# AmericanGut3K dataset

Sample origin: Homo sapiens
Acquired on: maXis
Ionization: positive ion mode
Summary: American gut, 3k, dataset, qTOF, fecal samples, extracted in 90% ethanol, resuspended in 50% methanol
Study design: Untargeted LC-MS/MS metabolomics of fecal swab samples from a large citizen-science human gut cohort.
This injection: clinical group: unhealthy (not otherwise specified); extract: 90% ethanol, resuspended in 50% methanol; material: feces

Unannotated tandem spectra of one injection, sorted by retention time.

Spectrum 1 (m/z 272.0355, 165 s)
272.036:6 158.007:4 157.016:6 156.013:100 116.030:4 108.046:15 92.052:13

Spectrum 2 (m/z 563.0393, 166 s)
561.077:4 481.283:6 416.255:25 415.254:100 415.209:7 415.182:6 350.079:5 311.015:5 295.161:5 295.011:9 294.022:18 293.014:61 271.028:8 268.114:7 177.112:15 158.121:5 139.951:6 133.088:41 131.072:5 117.089:5 108.048:6 89.061:15

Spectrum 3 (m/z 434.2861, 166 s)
434.287:2 432.281:33 417.261:7 416.258:22 415.254:100 371.230:3 327.202:3 265.167:3 221.140:9 177.113:21 134.091:3 133.087:37 89.062:29

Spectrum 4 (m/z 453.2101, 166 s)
453.211:99 451.215:100 407.189:3 349.172:3 319.136:7 233.069:2

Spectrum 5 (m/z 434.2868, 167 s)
432.281:30 417.260:5 416.257:23 415.254:100 371.228:3 327.201:2 309.191:2 265.166:3 221.139:7 177.113:21 134.091:3 133.087:33 89.062:28

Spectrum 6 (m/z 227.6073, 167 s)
208.873:4 208.064:6 207.057:20 206.097:8 205.092:100 189.045:27 184.078:4 183.080:34 183.007:5 181.125:6 181.036:5 169.126:5 163.028:23 161.066:48 160.054:7 148.064:5 145.020:27 139.053:20 135.055:6 128.948:7 124.993:5 117.038:7

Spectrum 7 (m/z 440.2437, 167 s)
438.240:100 437.236:80

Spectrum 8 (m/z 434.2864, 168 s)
434.283:2 432.281:33 417.260:5 416.258:23 415.254:100 371.228:4 327.201:3 265.165:3 221.139:7 178.116:2 177.113:20 134.091:3 133.087:35 89.062:27

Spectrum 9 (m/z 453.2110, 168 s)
453.211:22 451.215:100 394.214:3 393.210:12

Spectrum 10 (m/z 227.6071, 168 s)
225.062:13 215.062:18 207.055:30 205.088:95 196.065:13 190.021:12 189.045:44 186.965:8 183.078:74 183.040:10 181.046:8 174.078:14 163.127:12 163.028:20 162.070:13 161.066:100 148.061:12 145.019:25 139.051:10 126.047:11 100.990:9 89.060:9

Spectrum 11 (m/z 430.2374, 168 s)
416.258:13 415.254:100 371.230:3 327.199:3 221.138:5 177.114:20 133.088:42 103.041:6 89.062:42 87.046:3

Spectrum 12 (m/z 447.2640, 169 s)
447.262:12 431.243:6 430.239:22 429.234:100 411.222:7 393.210:5 385.211:4 383.228:6 279.148:5 236.123:2 235.117:7 221.140:7 191.091:9 177.112:11 175.099:3 163.096:3 147.067:9 133.088:20 131.071:2 103.041:31 89.063:16 87.047:5

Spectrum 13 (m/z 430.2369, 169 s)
416.260:14 415.254:100 371.231:4 327.200:2 309.192:2 283.174:3 265.166:3 235.120:2 221.140:7 177.113:25 147.067:3 133.087:48 103.041:10 89.062:45

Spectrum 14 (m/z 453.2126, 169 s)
453.212:13 451.215:100 393.208:10

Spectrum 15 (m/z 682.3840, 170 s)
682.388:100 680.253:7 679.242:9 663.293:6 663.244:7 618.524:7 525.284:20 504.305:7 503.309:84 481.256:9 481.223:7 461.279:7 460.297:7 459.274:13 380.068:8 221.137:6 220.926:6 177.115:18 134.091:10 133.088:59 89.062:13 87.047:8

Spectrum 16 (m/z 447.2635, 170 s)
430.236:27 429.236:100 406.704:5 393.211:14 334.112:5 323.175:6 315.983:4 307.128:5 297.190:5 235.121:10 221.142:10 207.130:8 191.090:18 177.111:16 175.101:8 165.099:4 147.068:11 133.088:32 131.072:15 103.041:47 89.061:31 87.045:5

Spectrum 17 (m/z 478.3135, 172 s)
478.312:3 476.307:55 461.287:5 460.284:21 459.281:100 415.254:3 371.228:3 309.191:2 265.165:3 221.139:7 178.117:2 177.114:22 134.092:3 133.087:40 89.062:32 87.046:2

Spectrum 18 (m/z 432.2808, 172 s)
432.285:54 417.262:18 416.258:13 415.255:100 371.226:6 355.145:4 353.220:6 327.195:6 325.673:4 296.159:5 280.913:4 277.096:4 249.112:5 223.102:5 221.141:16 177.114:15 134.092:6 133.090:32 129.054:4 103.043:5 93.071:5 89.064:36

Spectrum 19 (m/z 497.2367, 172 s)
497.238:100 495.244:60 463.110:2 451.204:2

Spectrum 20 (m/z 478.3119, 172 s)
478.311:3 476.307:55 461.287:5 460.285:23 459.281:100 415.255:4 371.229:2 309.190:3 265.166:4 221.139:7 178.117:2 177.113:21 134.091:2 133.087:36 89.062:33

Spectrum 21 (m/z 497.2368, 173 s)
497.238:100 495.243:85 437.232:2

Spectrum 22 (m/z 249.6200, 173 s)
240.110:5 234.904:5 233.073:45 232.059:5 229.112:10 228.110:6 227.107:100 218.099:6 207.055:34 205.094:44 196.089:9 189.044:34 183.080:18 181.040:6 176.009:5 174.075:10 163.028:11 161.068:25 152.059:8 145.018:13 139.051:15 124.992:6

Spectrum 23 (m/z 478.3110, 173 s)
478.313:2 476.307:58 461.287:5 460.285:24 459.281:100 415.255:4 371.229:3 309.191:3 265.164:4 221.139:8 177.113:20 134.091:3 133.087:37 89.062:31

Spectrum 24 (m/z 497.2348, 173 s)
497.238:22 495.242:100 438.240:3 437.236:8

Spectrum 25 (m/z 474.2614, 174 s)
460.284:14 459.280:100 415.254:2 371.225:3 309.193:2 265.167:4 221.140:8 177.113:16 134.091:2 133.087:43 103.041:5 89.062:38 87.047:3

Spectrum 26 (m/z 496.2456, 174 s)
496.247:100 439.242:4 438.237:7 437.238:36

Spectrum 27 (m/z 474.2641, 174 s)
460.284:12 459.282:100 415.262:3 371.227:3 309.190:3 265.167:3 221.139:7 191.095:2 177.114:20 134.091:2 133.087:47 103.041:7 89.062:46 87.046:3

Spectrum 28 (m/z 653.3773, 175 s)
653.378:61 611.163:9 560.652:10 533.198:11 525.288:22 517.734:12 504.311:31 504.271:10 503.306:100 484.120:17 443.005:14 407.915:11 346.979:14 283.170:10 253.152:10 221.131:10 177.113:31 175.043:9 134.092:20 133.087:61 131.076:13 89.062:30

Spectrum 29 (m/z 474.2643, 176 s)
460.284:16 459.278:100 429.239:4 415.254:5 353.218:3 327.205:5 265.159:3 221.140:3 191.089:4 178.116:6 177.112:20 175.097:5 133.088:54 103.041:10 89.062:34 87.046:6

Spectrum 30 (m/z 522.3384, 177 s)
522.339:6 520.333:94 505.311:5 504.310:22 503.307:100 459.283:3 353.218:2 309.191:3 265.166:4 221.140:8 177.114:21 134.091:3 133.088:39 131.072:2 89.062:33 87.046:2
